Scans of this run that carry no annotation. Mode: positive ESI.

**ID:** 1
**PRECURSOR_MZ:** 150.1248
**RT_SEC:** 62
94.0671;7,
106.0687;6,
107.0714;16,
115.0631;6,
116.9290;7,
119.0703;6,
120.0804;26,
121.0832;8,
122.0201;11,
122.0970;7,
128.9619;5,
134.0976;43,
135.1048;100,
136.1049;17
$$$$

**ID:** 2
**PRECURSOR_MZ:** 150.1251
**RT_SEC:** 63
90.9812;8,
94.0632;11,
94.0786;16,
97.9927;12,
106.0644;7,
116.9321;12,
117.0763;15,
119.0723;10,
120.0789;26,
120.8510;4,
120.9429;12,
122.0924;10,
122.1123;6,
126.9245;11,
133.0803;11,
134.0956;70,
134.9441;8,
135.0042;11,
135.1047;100,
135.8936;9,
136.1071;29,
148.1236;7
$$$$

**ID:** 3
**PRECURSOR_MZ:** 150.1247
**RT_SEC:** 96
55.9137;11,
91.0610;12,
93.0718;7,
94.0632;11,
107.0711;9,
110.9692;10,
116.9278;10,
117.0526;8,
118.0690;8,
120.0808;32,
132.9954;6,
133.0872;10,
133.9979;10,
134.0968;33,
134.9392;10,
135.1044;100,
136.1046;15,
150.1279;29
$$$$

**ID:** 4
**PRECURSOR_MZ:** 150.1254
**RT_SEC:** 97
91.0591;12,
93.0794;9,
115.0587;14,
116.9557;21,
117.0742;15,
120.0806;44,
121.0829;13,
134.0958;82,
134.9487;10,
135.1053;100,
136.1072;18,
137.1703;4,
138.9475;13,
148.1091;4,
150.1260;20
$$$$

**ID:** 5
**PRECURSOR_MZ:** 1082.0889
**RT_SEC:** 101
91.0593;9,
115.0526;12,
117.0680;10,
144.0813;100,
145.0821;18,
157.0892;11,
161.1085;53,
162.1082;19,
863.9131;3,
879.7672;4,
922.0019;10,
1056.9298;4
$$$$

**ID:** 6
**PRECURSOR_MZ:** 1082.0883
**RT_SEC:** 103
103.0508;17,
143.0750;17,
144.0811;100,
144.1418;11,
145.0808;16,
148.0925;16,
161.1107;61,
162.1090;11,
396.1263;6,
577.8602;4,
683.7424;8,
741.5439;6,
741.6523;11,
817.6483;9,
856.6691;8,
863.9423;6,
976.6805;9
$$$$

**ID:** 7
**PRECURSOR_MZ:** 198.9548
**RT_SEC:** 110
116.9345;12,
116.9732;20,
120.0758;13,
120.9517;14,
122.9476;42,
134.9513;22,
138.9521;30,
139.9796;14,
140.9562;39,
150.9597;16,
155.9712;13,
156.9611;100,
157.9634;13,
158.9707;40,
160.9641;19,
168.9693;11,
170.9620;20,
174.9738;32,
175.9893;11,
176.9809;21,
193.9898;14,
194.9849;21
$$$$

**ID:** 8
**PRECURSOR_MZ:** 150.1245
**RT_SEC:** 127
98.9430;14,
104.0047;7,
106.0668;19,
108.0788;17,
116.9325;14,
118.9295;10,
119.0575;20,
119.0771;12,
120.0798;42,
120.9390;4,
121.0878;10,
124.9440;10,
134.0970;89,
135.1052;100,
135.8408;11,
136.1066;37,
136.1541;4,
136.9611;5,
142.0500;12,
148.1120;7,
150.1273;13
$$$$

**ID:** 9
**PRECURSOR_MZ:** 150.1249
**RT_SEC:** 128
93.0750;11,
100.9384;12,
115.0718;13,
118.0692;6,
119.0574;13,
120.0822;35,
121.0854;11,
134.0976;89,
134.1503;4,
134.9375;8,
135.1045;100,
136.1100;11,
136.1244;13,
148.1191;13
$$$$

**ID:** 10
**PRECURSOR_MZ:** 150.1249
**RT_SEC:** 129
91.0516;6,
92.0494;9,
92.0647;7,
92.8991;8,
93.0719;8,
94.0787;6,
107.0712;8,
108.0826;7,
115.0589;7,
116.9344;5,
120.0802;10,
120.9474;4,
121.0854;12,
122.0882;7,
134.0977;56,
134.9480;9,
135.1048;100,
136.1031;12,
138.9523;10,
139.0955;6,
148.1093;6,
150.1278;21
$$$$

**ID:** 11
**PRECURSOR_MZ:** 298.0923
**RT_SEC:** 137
101.9565;9,
111.0803;8,
113.0629;13,
119.0364;25,
126.0314;10,
136.0626;100,
137.0631;11,
152.0595;32,
188.9609;8,
195.9150;9,
203.9145;10,
216.8888;15,
216.9094;12,
220.8873;11,
231.0946;10,
240.9111;9,
240.9389;11,
248.9441;15,
256.9064;10,
260.9039;12,
273.1460;10,
278.9102;10
$$$$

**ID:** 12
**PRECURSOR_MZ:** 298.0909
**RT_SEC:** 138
101.9503;16,
109.1007;19,
119.0368;18,
119.0830;14,
121.0632;15,
123.0420;11,
136.0618;100,
137.0626;30,
152.0560;15,
161.0519;18,
198.9039;13,
199.9606;11,
203.0660;13,
212.9267;16,
226.9172;13,
230.9280;13,
236.8997;16,
260.8896;22,
261.8871;13,
273.8895;10,
286.8346;15,
290.9037;11
$$$$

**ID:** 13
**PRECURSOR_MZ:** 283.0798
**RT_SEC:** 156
95.0367;11,
103.0769;8,
136.0616;100,
137.0609;10,
138.0576;8,
156.0729;8,
164.9269;11,
180.9501;8,
183.0335;9,
190.9387;10,
191.9382;9,
196.9165;8,
198.9745;8,
203.9175;12,
223.0907;12,
223.2007;9,
248.9468;10,
250.9574;9,
254.9233;13,
263.9012;8,
269.9226;13,
272.9292;8
$$$$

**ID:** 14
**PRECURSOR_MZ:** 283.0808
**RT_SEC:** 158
101.9526;7,
136.0626;100,
141.0552;8,
146.9924;8,
153.0939;10,
167.9154;8,
178.9240;10,
203.9404;9,
205.9375;10,
211.9816;11,
213.9187;13,
216.9508;8,
221.9360;10,
222.9867;9,
223.0908;9,
226.0762;10,
236.9647;8,
243.0383;10,
244.9408;8,
265.9128;11,
266.8906;9,
271.9472;9
$$$$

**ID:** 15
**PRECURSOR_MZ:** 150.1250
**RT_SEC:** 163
56.9754;9,
89.9346;6,
93.0719;5,
105.0707;8,
107.0732;11,
118.0691;10,
119.0725;6,
120.0809;31,
121.0788;6,
122.0970;8,
134.0966;30,
134.9373;8,
135.1039;100,
135.9704;7,
136.1076;7,
137.1122;7,
138.0880;6,
139.0040;6,
148.1092;7
$$$$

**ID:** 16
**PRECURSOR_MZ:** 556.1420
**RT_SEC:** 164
119.0344;9,
129.1007;11,
135.0321;9,
136.0616;100,
137.0609;10,
161.0649;10,
174.8768;9,
210.0792;8,
216.0839;11,
225.0987;16,
279.1288;10,
296.1278;11,
306.3830;6,
321.8592;8,
323.0564;10,
327.0967;8,
341.2405;11,
388.3729;9,
466.5211;8,
497.2556;9,
499.3170;7,
511.1441;7
$$$$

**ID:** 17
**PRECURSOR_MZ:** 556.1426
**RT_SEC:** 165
127.0479;10,
136.0624;100,
137.0645;15,
173.0786;8,
179.0090;8,
207.0702;8,
212.1409;8,
216.0913;7,
226.1508;8,
249.1101;7,
259.0899;10,
306.1495;7,
328.1700;8,
343.9035;7,
347.9678;7,
362.0133;10,
363.8711;10,
446.7049;11,
457.2440;9,
465.2151;9,
473.4845;9,
505.2532;8
$$$$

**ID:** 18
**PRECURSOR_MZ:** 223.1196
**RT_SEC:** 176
101.9520;44,
104.9588;17,
115.0527;21,
116.9334;22,
116.9712;8,
117.0645;19,
118.0737;13,
119.9626;17,
120.0651;17,
122.9521;12,
135.9800;14,
136.9378;15,
142.9742;13,
143.0743;28,
144.0821;100,
145.0867;17,
152.9514;12,
154.9417;12,
170.9640;15,
172.9586;10,
176.9863;15,
199.0620;12
$$$$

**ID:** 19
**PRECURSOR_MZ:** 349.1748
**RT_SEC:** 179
130.9128;73,
135.0783;89,
136.0771;77,
138.0529;85,
139.0438;92,
141.0550;97,
165.0368;92,
167.0859;83,
172.1164;82,
178.9824;73,
208.0677;80,
213.8836;88,
219.9184;94,
222.0573;68,
227.0825;100,
229.0662;80,
244.1656;83,
271.1796;79,
284.0310;80,
293.9126;100,
323.1958;76,
338.0787;76
$$$$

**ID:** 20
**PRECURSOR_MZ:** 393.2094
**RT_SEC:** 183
113.0736;13,
116.0708;13,
121.0832;13,
130.0898;18,
136.0748;13,
139.0391;13,
149.0335;16,
150.0239;13,
199.0223;13,
209.1371;14,
209.9350;15,
215.8850;16,
218.9456;14,
241.0752;16,
243.9202;14,
245.0248;15,
249.0725;13,
260.9288;15,
302.1859;14,
317.0998;14,
341.1927;13,
393.2096;100
$$$$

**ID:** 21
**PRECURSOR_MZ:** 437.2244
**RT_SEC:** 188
99.0834;49,
108.0496;55,
110.0739;51,
116.0719;62,
129.1021;100,
136.0795;52,
156.0308;47,
172.0696;50,
177.0946;49,
191.0846;50,
198.0381;61,
202.0775;53,
222.1288;55,
275.0212;50,
285.0821;65,
313.0728;50,
318.3273;72,
346.8850;63,
377.6819;53,
380.0836;56,
382.2166;67,
392.8373;49
$$$$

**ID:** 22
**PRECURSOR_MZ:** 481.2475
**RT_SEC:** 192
150.0534;86,
151.9855;79,
159.1136;82,
174.0568;84,
184.1042;81,
189.1283;73,
195.1057;70,
199.1180;84,
234.1578;93,
235.0998;88,
267.1347;78,
309.2080;74,
339.8967;86,
358.0451;99,
364.1716;71,
369.8830;73,
388.4165;100,
395.3819;75,
403.8397;78,
406.7484;79,
424.1413;74,
435.5081;75
$$$$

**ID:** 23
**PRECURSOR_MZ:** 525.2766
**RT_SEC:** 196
126.0538;93,
136.0701;86,
150.0677;100,
156.1176;70,
211.1101;68,
216.0691;86,
239.0891;76,
248.0902;74,
263.1224;71,
265.1472;84,
301.8986;72,
307.1077;74,
318.0464;87,
334.1891;78,
381.9476;97,
394.8115;82,
395.9551;82,
406.9122;75,
408.4512;79,
443.2413;84,
481.1410;71,
483.2124;79
$$$$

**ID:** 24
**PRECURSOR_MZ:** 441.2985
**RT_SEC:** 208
95.0518;4,
116.0706;53,
120.0824;3,
139.0534;4,
140.1468;4,
185.1650;100,
186.1686;10,
199.1810;9,
213.1591;71,
214.1637;6,
215.0702;3,
227.1746;5,
229.1563;17,
248.0060;3,
248.8655;4,
263.1617;4,
276.1347;3,
335.0598;4,
352.4299;4,
382.8279;4,
394.2548;4,
439.2443;3
$$$$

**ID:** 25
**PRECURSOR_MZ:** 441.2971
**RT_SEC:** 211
116.0692;85,
136.0773;21,
166.0459;18,
183.1469;22,
185.1671;100,
213.1598;33,
214.1639;35,
227.1759;21,
229.1533;26,
229.1725;23,
247.1136;19,
255.1048;21,
285.1024;19,
303.0102;19,
368.9077;20,
374.1746;20,
374.7831;19,
378.8781;24,
379.1810;18,
379.3586;21,
395.2355;20,
410.2479;19
$$$$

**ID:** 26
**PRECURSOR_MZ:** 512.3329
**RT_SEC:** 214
101.0623;7,
116.0714;31,
126.8597;8,
143.1175;27,
153.1308;8,
171.1132;100,
198.1585;8,
199.1771;16,
212.0627;7,
223.1680;7,
227.1780;12,
229.1546;26,
233.0656;7,
239.1754;15,
240.1792;9,
284.1977;69,
285.1941;16,
363.2149;7,
377.1598;9,
384.1800;7,
384.9449;7,
425.2072;7
$$$$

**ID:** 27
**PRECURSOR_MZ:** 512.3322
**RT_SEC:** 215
104.0512;9,
116.0719;23,
125.0750;11,
129.0998;9,
143.1182;19,
171.1145;100,
172.1125;9,
191.0240;9,
200.1864;9,
213.0057;12,
229.1552;17,
239.1786;15,
248.1249;11,
266.1530;9,
284.1955;53,
298.2068;9,
341.8328;10,
397.8071;9,
403.8354;9,
416.8767;11,
423.8049;9,
472.8312;9
$$$$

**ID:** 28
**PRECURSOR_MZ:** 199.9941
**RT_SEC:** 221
101.9456;15,
108.0973;18,
109.0678;18,
111.0093;19,
114.9566;14,
116.9324;28,
122.9499;38,
123.0796;18,
133.0737;15,
138.9511;64,
139.9537;16,
140.9595;46,
150.9556;25,
151.0032;14,
156.9618;39,
158.9679;40,
159.9697;15,
173.0553;16,
174.0227;17,
174.9712;22,
174.9913;15,
176.9820;100
$$$$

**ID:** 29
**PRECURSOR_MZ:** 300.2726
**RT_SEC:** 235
123.0777;20,
123.1153;21,
131.0018;19,
140.1459;100,
164.0440;25,
164.1179;21,
167.0710;20,
173.0553;19,
197.0648;23,
197.1542;21,
197.9129;23,
201.0632;20,
210.0910;27,
212.9274;25,
231.2162;22,
231.9339;24,
232.9261;22,
236.1694;21,
243.9515;23,
263.7333;23,
264.2381;21,
297.0604;19
$$$$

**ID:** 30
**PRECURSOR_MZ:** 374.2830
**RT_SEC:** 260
98.1032;19,
103.0406;19,
105.0727;23,
107.0837;32,
107.9647;19,
120.0909;18,
121.1028;20,
122.1102;18,
125.0648;21,
135.1171;22,
144.1021;24,
173.0943;18,
177.1697;19,
181.1233;37,
195.1745;29,
224.0399;22,
239.0954;18,
239.9332;23,
291.9507;25,
293.1421;20,
297.2017;100,
354.8809;21
$$$$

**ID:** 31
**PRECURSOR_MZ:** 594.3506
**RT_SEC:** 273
104.1082;51,
107.9650;10,
132.1033;18,
151.0817;11,
173.0844;9,
197.1154;9,
231.1409;9,
252.1449;9,
291.1191;14,
294.1388;11,
295.1499;10,
353.4251;15,
365.2060;12,
376.0446;9,
415.1446;9,
443.7962;10,
518.3292;11,
558.3459;50,
559.3455;31,
576.3533;100,
577.3614;53,
578.3615;13
$$$$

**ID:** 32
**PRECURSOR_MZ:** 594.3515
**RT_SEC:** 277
104.1077;58,
132.1025;33,
133.0989;11,
141.0553;10,
165.0932;10,
184.0858;10,
205.0818;10,
228.0766;10,
234.1334;12,
260.9001;10,
297.1323;10,
302.1205;10,
334.1933;10,
358.1365;11,
414.2035;10,
439.3248;13,
464.8595;11,
480.2835;11,
558.3474;50,
559.3387;19,
576.3497;100,
577.3507;28
$$$$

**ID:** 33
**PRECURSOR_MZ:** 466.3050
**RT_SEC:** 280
123.0798;19,
158.0796;27,
159.1172;34,
161.1346;22,
185.1274;20,
199.1476;18,
209.1335;45,
210.1378;22,
213.1646;21,
225.1646;28,
227.1425;62,
227.1818;28,
229.1602;24,
239.1777;21,
241.1602;23,
243.1782;23,
295.2391;30,
319.2410;48,
320.2475;28,
337.2525;100,
338.2571;33,
412.2838;87
$$$$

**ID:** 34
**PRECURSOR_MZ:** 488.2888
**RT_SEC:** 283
109.1011;15,
149.1382;17,
149.9681;18,
159.1112;16,
161.1031;17,
213.1687;18,
227.1474;19,
251.1754;19,
263.1295;20,
305.0369;18,
307.1608;17,
357.2136;15,
362.0368;16,
363.1396;16,
369.2634;19,
380.2004;17,
397.0974;16,
413.2704;100,
424.2071;18,
431.2990;16,
470.2901;81,
471.2858;20
$$$$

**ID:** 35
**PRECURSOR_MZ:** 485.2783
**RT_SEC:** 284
163.0718;57,
188.0980;63,
253.1443;64,
266.0463;58,
277.1312;66,
301.1253;62,
307.1852;58,
311.1640;51,
327.1908;59,
341.9142;55,
371.1205;72,
393.8561;71,
413.2914;60,
414.9738;55,
430.2920;73,
432.3205;59,
448.1413;58,
448.2972;82,
450.2376;53,
474.2654;62,
475.1456;70,
483.2611;100
$$$$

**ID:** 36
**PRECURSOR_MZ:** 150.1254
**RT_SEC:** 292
93.0584;3,
102.0490;3,
105.0544;3,
106.0655;7,
107.0728;6,
114.9479;3,
115.0564;6,
115.9808;3,
120.0809;22,
121.0826;8,
122.0984;4,
125.0816;5,
132.0799;3,
132.9771;2,
133.0907;2,
134.0966;41,
135.1043;100,
136.1069;16,
137.1051;3,
148.1099;6
$$$$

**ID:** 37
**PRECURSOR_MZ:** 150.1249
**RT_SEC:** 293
93.0563;4,
93.0701;4,
95.0501;3,
103.0546;3,
104.0469;4,
105.0726;4,
106.0686;7,
107.0744;3,
108.0889;4,
115.0587;3,
116.9298;3,
119.0649;4,
119.0849;4,
120.0814;14,
121.0862;3,
122.0959;6,
132.0807;4,
133.0940;4,
134.0960;52,
134.1251;3,
135.1046;100,
136.1083;21
$$$$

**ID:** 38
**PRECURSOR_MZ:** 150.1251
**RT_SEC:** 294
93.0717;4,
94.0652;4,
94.0787;4,
97.0985;4,
106.0677;4,
107.0725;13,
119.0703;4,
120.0821;18,
120.1025;3,
121.0853;16,
122.0915;3,
131.0723;4,
132.0836;4,
134.0961;70,
134.1224;4,
135.0113;4,
135.1042;100,
135.1357;4,
136.1074;16,
136.1282;4,
142.9976;3,
148.1114;6
$$$$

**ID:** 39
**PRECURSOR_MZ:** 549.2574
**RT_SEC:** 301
145.0039;58,
165.0856;58,
182.0873;54,
273.1138;78,
277.2139;55,
280.1175;59,
283.0128;65,
285.1260;58,
302.9618;66,
310.0415;52,
311.1814;54,
321.0425;71,
335.8874;75,
341.1638;60,
369.9864;73,
376.2022;55,
379.2152;61,
437.2834;75,
439.1577;100,
466.8915;61,
471.0893;52,
485.8418;55
$$$$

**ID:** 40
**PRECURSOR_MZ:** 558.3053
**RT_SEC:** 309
104.1060;28,
109.0989;20,
150.0313;16,
184.0741;100,
185.0722;21,
235.0936;16,
278.1888;16,
328.1451;16,
343.0150;17,
343.9703;15,
344.0811;16,
345.1525;16,
349.2278;15,
358.2106;16,
366.8919;16,
397.0811;16,
411.2318;16,
413.2198;15,
413.3735;18,
432.1420;15,
463.2345;15,
501.2268;15
$$$$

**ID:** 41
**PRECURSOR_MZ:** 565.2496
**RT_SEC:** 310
123.9423;21,
124.0442;18,
125.1016;20,
143.0737;21,
184.0661;18,
203.0516;17,
219.0957;17,
250.1634;19,
252.0840;17,
267.1244;17,
353.0161;17,
359.0657;21,
361.1731;17,
370.2690;19,
375.3913;17,
390.8513;18,
394.0803;18,
434.3286;20,
439.1565;100,
440.1530;41,
441.1742;69,
442.1837;45
$$$$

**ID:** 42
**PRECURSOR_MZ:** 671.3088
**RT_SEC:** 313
107.9896;70,
180.0812;54,
193.0842;54,
211.0872;54,
263.1324;63,
265.1442;55,
272.1244;63,
289.1420;55,
330.8399;70,
354.1728;71,
365.0909;66,
408.1902;63,
416.8970;86,
417.2587;54,
428.2329;66,
453.2316;54,
486.8200;62,
489.1412;54,
495.0171;55,
509.2766;100,
581.3332;64,
669.3135;84
$$$$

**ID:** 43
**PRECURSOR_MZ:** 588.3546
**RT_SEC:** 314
104.1077;21,
135.0761;16,
184.0724;100,
185.0720;19,
236.1321;15,
260.0103;19,
271.1699;18,
275.0475;18,
276.0749;16,
302.9233;18,
309.1692;15,
344.1511;22,
347.2148;21,
349.2425;19,
352.2018;17,
354.1541;15,
397.1523;16,
405.2951;22,
409.3209;26,
440.1842;16,
446.2720;15,
498.7480;17
$$$$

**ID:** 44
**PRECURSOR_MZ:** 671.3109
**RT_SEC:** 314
169.0804;61,
197.1288;61,
233.1931;56,
234.1179;100,
245.1120;60,
265.1441;54,
277.1108;73,
277.1804;60,
299.1388;76,
320.9386;73,
344.1517;75,
348.1424;63,
366.0268;75,
391.1781;54,
399.2013;59,
421.2765;74,
472.8612;65,
534.2656;60,
534.7488;60,
590.7952;66,
611.2618;62,
665.9674;74
$$$$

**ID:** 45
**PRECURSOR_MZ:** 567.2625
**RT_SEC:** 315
104.1078;17,
107.9730;10,
120.0539;9,
132.0988;13,
153.0889;10,
185.0368;9,
197.0729;11,
225.1106;11,
255.1076;9,
299.1147;11,
315.1959;9,
321.1954;10,
351.1417;10,
358.1313;11,
361.1846;9,
393.2425;9,
395.2429;9,
441.1725;24,
442.2430;100,
443.2439;19,
521.2133;11,
523.2780;9
$$$$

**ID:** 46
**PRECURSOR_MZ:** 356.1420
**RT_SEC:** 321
105.0699;10,
131.0017;21,
147.0317;25,
149.0144;12,
156.0358;42,
158.9989;37,
177.0499;10,
191.0264;10,
194.0976;20,
203.0221;17,
205.0422;10,
228.0585;32,
237.0605;18,
275.1246;100,
276.1287;9,
293.0573;35,
294.0649;10,
297.0471;11,
311.0670;20,
313.1511;14,
321.0500;24,
331.1602;17
$$$$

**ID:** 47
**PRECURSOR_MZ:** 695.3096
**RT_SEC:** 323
211.9096;47,
215.1346;49,
217.0948;49,
261.1674;48,
335.1877;56,
338.9108;53,
389.2253;49,
390.8643;59,
421.1183;58,
436.2648;50,
437.2173;45,
443.2175;55,
459.1324;46,
461.2885;43,
476.8435;100,
501.1653;55,
524.7782;54,
533.2697;87,
533.3106;66,
577.1434;50,
601.9357;66,
693.3518;45
$$$$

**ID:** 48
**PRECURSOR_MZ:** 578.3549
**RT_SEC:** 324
104.1053;49,
115.0738;26,
132.1043;54,
133.1024;21,
139.1119;20,
142.0141;21,
184.0743;20,
205.0446;20,
206.1118;20,
347.1851;20,
349.1347;21,
353.1922;22,
373.8509;22,
379.2264;22,
396.2010;23,
415.1678;21,
463.1744;22,
483.0860;24,
499.3037;22,
560.3571;100,
561.3536;26,
576.3544;47
$$$$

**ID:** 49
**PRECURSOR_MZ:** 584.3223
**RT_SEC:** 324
104.1049;16,
107.0465;9,
109.1051;10,
125.0015;8,
165.0906;9,
171.1362;9,
184.0727;100,
185.0793;11,
195.0694;11,
229.0694;8,
239.1201;9,
263.1292;10,
295.1218;8,
388.8672;8,
403.9913;8,
416.2958;8,
485.2098;10,
548.3322;10,
566.3210;12,
567.3233;22,
568.3691;8,
582.3989;8
$$$$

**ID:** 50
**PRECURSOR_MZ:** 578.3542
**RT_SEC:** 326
104.1077;100,
132.1012;34,
133.1033;21,
184.0746;53,
213.1595;26,
233.1475;24,
235.1666;22,
251.0929;24,
307.0800;21,
309.2075;22,
346.1771;22,
353.2359;23,
384.1330;24,
387.2245;30,
388.2433;23,
407.2498;23,
415.1717;23,
418.9799;20,
470.2078;20,
560.3569;57,
561.3498;29,
576.3514;77
$$$$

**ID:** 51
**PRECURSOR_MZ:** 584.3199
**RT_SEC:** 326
104.1070;16,
123.0378;15,
125.0042;15,
129.0884;19,
165.1288;14,
184.0753;100,
218.0336;21,
223.1204;14,
297.1080;15,
301.0936;16,
353.1996;15,
355.1846;17,
365.1516;18,
367.1623;15,
367.2043;15,
409.6832;19,
409.8725;17,
561.1941;14,
566.3054;19,
568.3831;18,
569.3561;15,
584.3165;19
$$$$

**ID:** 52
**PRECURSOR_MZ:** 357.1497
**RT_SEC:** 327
131.0008;27,
147.0316;35,
156.0369;100,
158.9985;16,
161.1348;13,
191.0409;18,
194.0962;25,
195.1018;14,
200.0467;13,
201.0066;16,
209.0206;13,
219.0562;18,
228.0592;60,
237.0653;22,
261.0273;13,
275.1222;36,
276.1297;58,
293.0555;58,
311.0652;46,
315.1645;21,
331.1600;12,
333.2490;13
$$$$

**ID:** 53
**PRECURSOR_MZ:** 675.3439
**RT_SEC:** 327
105.0695;30,
131.0850;33,
133.1010;38,
135.1166;30,
145.0489;26,
147.1167;31,
149.1327;30,
159.1167;41,
161.1326;43,
163.0606;59,
173.1313;37,
175.1485;58,
213.1656;25,
215.1795;46,
241.1957;64,
242.2010;26,
257.1904;31,
259.2074;100,
260.2104;28,
277.2173;24,
333.2431;28,
351.2542;71
$$$$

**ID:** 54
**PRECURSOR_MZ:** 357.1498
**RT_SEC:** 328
156.0365;100,
158.9998;47,
162.0592;22,
170.0394;20,
182.0371;33,
182.1168;20,
191.0215;27,
191.0416;50,
192.0461;20,
194.1017;27,
195.1036;61,
197.0816;32,
219.0559;36,
221.1582;19,
228.0561;69,
237.0627;30,
275.1244;54,
276.1300;48,
279.0405;22,
290.1313;21,
293.0540;21,
315.1642;26
$$$$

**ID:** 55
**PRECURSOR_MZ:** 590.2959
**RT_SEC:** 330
149.0992;6,
168.1087;7,
175.1487;7,
184.0739;100,
242.0512;11,
267.1180;9,
289.2215;9,
290.2156;7,
331.2539;13,
337.2267;8,
349.2655;11,
349.3018;8,
359.2242;7,
375.2811;10,
387.2805;9,
399.2609;7,
405.2998;61,
406.3008;15,
419.2963;6,
456.8653;9,
468.2610;7,
485.2708;8
$$$$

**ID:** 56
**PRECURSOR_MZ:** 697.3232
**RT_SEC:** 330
153.0544;21,
166.0584;19,
195.0692;18,
205.0786;20,
234.0600;21,
239.0461;17,
267.1212;25,
309.1620;22,
341.1963;17,
347.0959;19,
349.1344;20,
409.2884;21,
418.0719;24,
423.1969;20,
479.2267;19,
501.8904;18,
551.4446;19,
552.7820;23,
553.3295;20,
554.9739;22,
684.8813;21,
695.3267;100
$$$$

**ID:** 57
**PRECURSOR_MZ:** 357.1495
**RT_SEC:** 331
119.0874;19,
121.1019;17,
131.0006;37,
131.0820;24,
133.0999;23,
147.0304;33,
156.0348;45,
158.9966;29,
173.0104;16,
186.0952;22,
195.1020;49,
215.0257;19,
217.0353;17,
219.0540;37,
228.0603;19,
228.0850;22,
261.0248;18,
276.1302;100,
293.0538;49,
294.0593;25,
311.0673;34,
316.1629;22
$$$$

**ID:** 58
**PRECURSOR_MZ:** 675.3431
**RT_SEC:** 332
105.0692;14,
121.1027;19,
135.1155;14,
145.1018;20,
147.1142;27,
159.1146;22,
161.1334;27,
163.0610;18,
171.1187;24,
173.1326;19,
175.1480;48,
185.1322;17,
191.1438;17,
203.1431;16,
217.1958;22,
231.1722;15,
241.1948;70,
242.1936;19,
259.2055;100,
260.2111;44,
351.2540;60,
352.2559;19
$$$$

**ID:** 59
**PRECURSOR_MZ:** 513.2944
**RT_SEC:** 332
105.0689;20,
106.0725;23,
119.0860;30,
121.1018;14,
123.1148;23,
133.1044;17,
143.0807;13,
149.1318;15,
157.0987;15,
159.1175;18,
161.1314;52,
171.1173;23,
184.0741;100,
185.1315;18,
186.1345;16,
199.1504;18,
215.1834;14,
231.2132;12,
241.1931;37,
259.2043;44,
352.2477;15,
397.8618;14
$$$$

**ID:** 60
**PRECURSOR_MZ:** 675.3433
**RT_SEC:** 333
105.0705;16,
121.1018;16,
127.0410;16,
135.1144;18,
145.0504;16,
145.0986;21,
161.1346;34,
163.0668;18,
173.1352;23,
175.1494;23,
186.1318;15,
213.1721;22,
215.1805;14,
241.1954;68,
259.2059;100,
260.2104;27,
349.2492;14,
351.2524;41,
401.1515;17,
496.2977;15,
526.5555;14,
673.3318;24
$$$$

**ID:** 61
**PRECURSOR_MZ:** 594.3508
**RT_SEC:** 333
99.0020;8,
104.1085;20,
108.0597;8,
109.0612;7,
132.1010;7,
146.9849;8,
176.1578;7,
233.1289;7,
291.1856;7,
306.1549;8,
309.1476;7,
325.1948;7,
357.1446;7,
406.3065;10,
452.1002;8,
462.1247;7,
468.2575;100,
469.2621;30,
470.2575;9,
486.2631;7,
504.2776;14,
577.3385;7
$$$$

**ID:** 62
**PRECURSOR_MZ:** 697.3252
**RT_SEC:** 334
104.1099;50,
121.0983;64,
125.0614;62,
133.9771;52,
135.0018;53,
211.1475;51,
220.9286;50,
281.1001;50,
282.9417;84,
293.0531;60,
295.1999;54,
323.1489;51,
390.8510;54,
391.2090;64,
441.2948;49,
468.2585;55,
500.8292;58,
517.9962;49,
537.3052;51,
563.3499;55,
694.8539;100,
695.3383;50
$$$$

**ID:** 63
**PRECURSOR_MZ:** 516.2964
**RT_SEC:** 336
100.0822;12,
104.1072;35,
107.0834;13,
109.1132;12,
119.0853;11,
121.1027;13,
126.0292;11,
135.1198;14,
147.1201;10,
154.1147;10,
160.1189;12,
173.1019;11,
184.0736;100,
185.0782;17,
277.1469;14,
287.1248;11,
298.8665;12,
347.1289;11,
373.1041;11,
390.2099;11,
439.2195;10,
500.2861;10
$$$$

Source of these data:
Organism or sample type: Acropora yongei
Instrument: maXis
Preparation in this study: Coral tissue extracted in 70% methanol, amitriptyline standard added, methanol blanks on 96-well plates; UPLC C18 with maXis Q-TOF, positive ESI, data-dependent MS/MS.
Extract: 70% methanol
Material: coral tissue extract
Method: C18 UPLC, positive ESI, maXis Q-TOF
Data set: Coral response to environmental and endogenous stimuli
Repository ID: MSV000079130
